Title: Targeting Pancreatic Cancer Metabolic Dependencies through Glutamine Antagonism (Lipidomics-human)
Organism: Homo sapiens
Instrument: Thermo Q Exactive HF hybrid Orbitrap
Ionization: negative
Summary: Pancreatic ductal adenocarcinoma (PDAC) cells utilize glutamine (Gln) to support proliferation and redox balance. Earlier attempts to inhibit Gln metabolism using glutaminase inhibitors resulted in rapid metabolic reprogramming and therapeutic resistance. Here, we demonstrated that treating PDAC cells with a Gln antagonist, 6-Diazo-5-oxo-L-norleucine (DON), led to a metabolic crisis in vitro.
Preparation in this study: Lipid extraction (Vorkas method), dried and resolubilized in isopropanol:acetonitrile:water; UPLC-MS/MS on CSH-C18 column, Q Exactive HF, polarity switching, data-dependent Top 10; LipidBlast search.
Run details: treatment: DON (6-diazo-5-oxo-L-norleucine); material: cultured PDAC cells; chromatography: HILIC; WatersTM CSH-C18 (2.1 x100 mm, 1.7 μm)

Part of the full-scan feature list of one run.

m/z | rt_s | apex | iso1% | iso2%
190.917 | 634 | 1.9e4 | - | -
197.852 | 635 | 7.9e4 | - | -
94.963 | 637 | 8.7e4 | - | -
197.851 | 637 | 7.3e4 | - | -
195.854 | 637 | 6.3e4 | - | -
195.905 | 637 | 5.8e4 | 10 | -
114.933 | 637 | 3.7e4 | - | -
114.935 | 637 | 3.1e4 | - | -
90.955 | 637 | 2.9e4 | - | -
136.862 | 637 | 2.8e4 | - | -
106.040 | 638 | 1.1e5 | - | -
154.946 | 638 | 1.0e5 | - | -
282.064 | 638 | 4.6e4 | - | -
272.882 | 638 | 3.5e4 | - | -
199.849 | 638 | 2.6e4 | - | -
107.035 | 638 | 2.2e4 | - | -
91.005 | 638 | 2.1e4 | - | -
176.008 | 639 | 3.8e4 | - | -
82.967 | 639 | 3.0e4 | - | -
391.092 | 639 | 2.8e4 | - | -
118.925 | 639 | 2.2e4 | - | -
82.940 | 639 | 2.2e4 | - | -
98.966 | 639 | 2.2e4 | - | -
76.957 | 639 | 1.9e4 | - | -
125.899 | 641 | 8.5e4 | - | -
116.950 | 641 | 4.8e4 | - | -
176.009 | 641 | 4.1e4 | - | -
94.991 | 641 | 2.6e4 | - | -
77.781 | 641 | 2.3e4 | - | -
217.087 | 641 | 2.1e4 | - | -
257.909 | 642 | 7.2e4 | - | -
179.055 | 644 | 1.2e5 | - | -
278.980 | 644 | 7.4e4 | - | -
214.976 | 644 | 5.8e4 | - | -
215.090 | 644 | 5.5e4 | - | -
216.018 | 644 | 4.1e4 | - | -
215.940 | 644 | 3.9e4 | - | -
214.000 | 644 | 2.9e4 | - | -
143.034 | 644 | 2.5e4 | - | -
212.053 | 644 | 2.5e4 | - | -
216.973 | 644 | 2.0e4 | - | -
217.937 | 645 | 3.2e4 | - | -
297.037 | 645 | 3.1e4 | - | -
121.450 | 645 | 2.2e4 | - | -
100.932 | 646 | 5.3e4 | - | -
77.779 | 646 | 2.7e4 | - | -
125.899 | 648 | 1.1e5 | - | -
78.958 | 648 | 1.0e5 | - | -
94.996 | 648 | 7.2e4 | - | -
275.055 | 648 | 6.0e4 | - | -
336.995 | 648 | 5.2e4 | - | -
312.045 | 648 | 2.2e4 | - | -
306.099 | 650 | 1.1e5 | 13 | -
106.040 | 650 | 7.6e4 | - | -
334.998 | 650 | 5.7e4 | - | -
264.100 | 650 | 5.5e4 | - | -
242.079 | 650 | 4.8e4 | - | -
77.745 | 650 | 4.4e4 | - | -
375.152 | 650 | 4.4e4 | - | -
200.053 | 650 | 3.7e4 | - | -
281.072 | 650 | 2.8e4 | - | -
77.733 | 650 | 2.8e4 | - | -
394.113 | 650 | 2.8e4 | - | -
192.987 | 650 | 2.6e4 | - | -
340.069 | 650 | 2.5e4 | - | -
338.993 | 650 | 2.5e4 | - | -
226.047 | 650 | 2.4e4 | - | -
203.028 | 651 | 5.9e4 | - | -
121.472 | 651 | 5.7e4 | - | -
77.767 | 651 | 5.1e4 | - | -
121.515 | 651 | 5.0e4 | - | -
298.209 | 651 | 4.0e4 | - | -
77.779 | 651 | 3.2e4 | - | -
100.933 | 651 | 2.8e4 | - | -
171.047 | 651 | 2.8e4 | - | -
74.035 | 651 | 2.8e4 | - | -
74.012 | 651 | 2.5e4 | - | -
121.538 | 651 | 2.4e4 | - | -
123.084 | 651 | 2.4e4 | - | -
130.050 | 651 | 1.9e4 | - | -
77.745 | 653 | 4.2e4 | - | -
200.053 | 653 | 3.5e4 | - | -
77.027 | 653 | 3.4e4 | - | -
158.043 | 653 | 2.9e4 | - | -
77.734 | 653 | 2.7e4 | - | -
74.012 | 653 | 2.3e4 | - | -
298.020 | 654 | 3.9e4 | - | -
231.098 | 654 | 2.9e4 | - | -
170.965 | 654 | 2.6e4 | - | -
126.904 | 654 | 2.5e4 | - | -
119.047 | 654 | 2.5e4 | - | -
137.104 | 654 | 2.1e4 | - | -
140.031 | 654 | 2.1e4 | - | -
139.983 | 656 | 7.8e4 | - | -
96.976 | 656 | 6.9e4 | - | -
271.101 | 656 | 4.3e4 | - | -
77.769 | 656 | 4.2e4 | - | -
241.011 | 656 | 3.8e4 | - | -
218.066 | 656 | 2.9e4 | - | -
77.780 | 656 | 2.8e4 | - | -
77.735 | 656 | 2.8e4 | - | -
175.060 | 656 | 2.2e4 | - | -
121.474 | 657 | 4.6e4 | - | -
121.518 | 657 | 4.5e4 | - | -
77.770 | 657 | 2.8e4 | - | -
77.747 | 657 | 2.5e4 | - | -
131.045 | 657 | 2.0e4 | - | -
130.061 | 658 | 6.3e4 | - | -
114.935 | 658 | 4.3e4 | - | -
77.746 | 658 | 3.2e4 | - | -
562.033 | 658 | 2.2e4 | - | -
121.520 | 658 | 2.2e4 | - | -
76.957 | 659 | 2.5e4 | - | -
170.996 | 659 | 2.4e4 | - | -
95.975 | 661 | 9.4e4 | - | -
146.964 | 661 | 3.1e4 | - | -
77.767 | 661 | 2.9e4 | - | -
121.515 | 661 | 2.5e4 | - | -
174.954 | 661 | 1.9e4 | - | -
118.026 | 662 | 1.0e5 | - | -
121.472 | 662 | 3.7e4 | - | -
77.746 | 662 | 3.6e4 | - | -
173.956 | 662 | 2.0e4 | - | -
77.734 | 662 | 1.9e4 | - | -
107.035 | 665 | 2.5e4 | - | -
112.984 | 666 | 4.8e4 | - | -
88.054 | 666 | 3.8e4 | - | -
88.025 | 666 | 3.6e4 | - | -
76.957 | 666 | 2.4e4 | - | -
77.745 | 666 | 2.4e4 | - | -
214.976 | 666 | 2.2e4 | - | -
111.007 | 667 | 4.5e4 | - | -
87.007 | 667 | 2.5e4 | - | -
173.957 | 667 | 2.4e4 | - | -
242.051 | 668 | 1.2e5 | - | -
366.107 | 668 | 9.9e4 | - | -
143.034 | 668 | 8.1e4 | - | -
79.956 | 668 | 5.1e4 | - | -
118.072 | 668 | 3.4e4 | - | -
131.033 | 668 | 2.4e4 | - | -
169.097 | 668 | 2.0e4 | - | -
123.981 | 670 | 1.2e5 | - | -
283.029 | 670 | 7.0e4 | - | -
124.032 | 670 | 5.7e4 | - | -
156.943 | 670 | 5.3e4 | - | -
117.928 | 670 | 3.9e4 | - | -
119.034 | 670 | 3.7e4 | - | -
359.118 | 670 | 3.5e4 | - | -
111.008 | 671 | 6.3e4 | - | -
121.517 | 671 | 4.4e4 | - | -
189.059 | 671 | 3.0e4 | - | -
170.996 | 671 | 2.9e4 | - | -
99.044 | 671 | 2.7e4 | - | -
127.050 | 672 | 4.9e4 | - | -
95.012 | 672 | 4.8e4 | - | -
288.075 | 672 | 4.6e4 | - | -
156.980 | 672 | 2.0e4 | - | -
169.098 | 672 | 1.9e4 | - | -
116.933 | 674 | 3.6e4 | - | -
75.008 | 674 | 2.2e4 | - | -
206.009 | 674 | 2.1e4 | - | -
94.963 | 675 | 9.4e4 | - | -
125.005 | 675 | 8.0e4 | - | -
121.471 | 675 | 5.2e4 | - | -
77.745 | 675 | 4.9e4 | - | -
121.515 | 675 | 4.5e4 | - | -
231.061 | 675 | 3.5e4 | - | -
350.039 | 675 | 2.1e4 | - | -
249.054 | 676 | 1.1e5 | - | -
304.070 | 676 | 7.4e4 | - | -
208.984 | 676 | 5.7e4 | - | -
145.029 | 676 | 5.6e4 | - | -
382.047 | 676 | 4.5e4 | - | -
325.124 | 676 | 4.4e4 | - | -
77.734 | 676 | 3.2e4 | - | -
306.170 | 678 | 1.0e5 | - | -
94.996 | 678 | 8.1e4 | - | -
361.006 | 678 | 7.7e4 | - | -
121.474 | 678 | 6.5e4 | - | -
145.091 | 678 | 6.4e4 | - | -
292.058 | 678 | 6.2e4 | - | -
126.904 | 678 | 4.1e4 | - | -
127.896 | 678 | 3.8e4 | - | -
272.999 | 678 | 3.4e4 | - | -
457.166 | 678 | 2.4e4 | - | -
161.055 | 678 | 2.3e4 | - | -
163.999 | 678 | 2.0e4 | - | -
126.027 | 678 | 2.0e4 | - | -
105.934 | 679 | 7.8e4 | - | -
297.972 | 679 | 7.1e4 | - | -
114.935 | 679 | 5.8e4 | - | -
568.153 | 679 | 3.7e4 | - | -
375.948 | 679 | 3.3e4 | - | -
123.679 | 679 | 2.7e4 | - | -
124.334 | 679 | 2.7e4 | - | -
125.003 | 679 | 2.3e4 | - | -
168.948 | 679 | 2.3e4 | - | -
125.005 | 681 | 7.3e4 | - | -
77.767 | 681 | 5.9e4 | - | -
80.964 | 681 | 3.4e4 | - | -
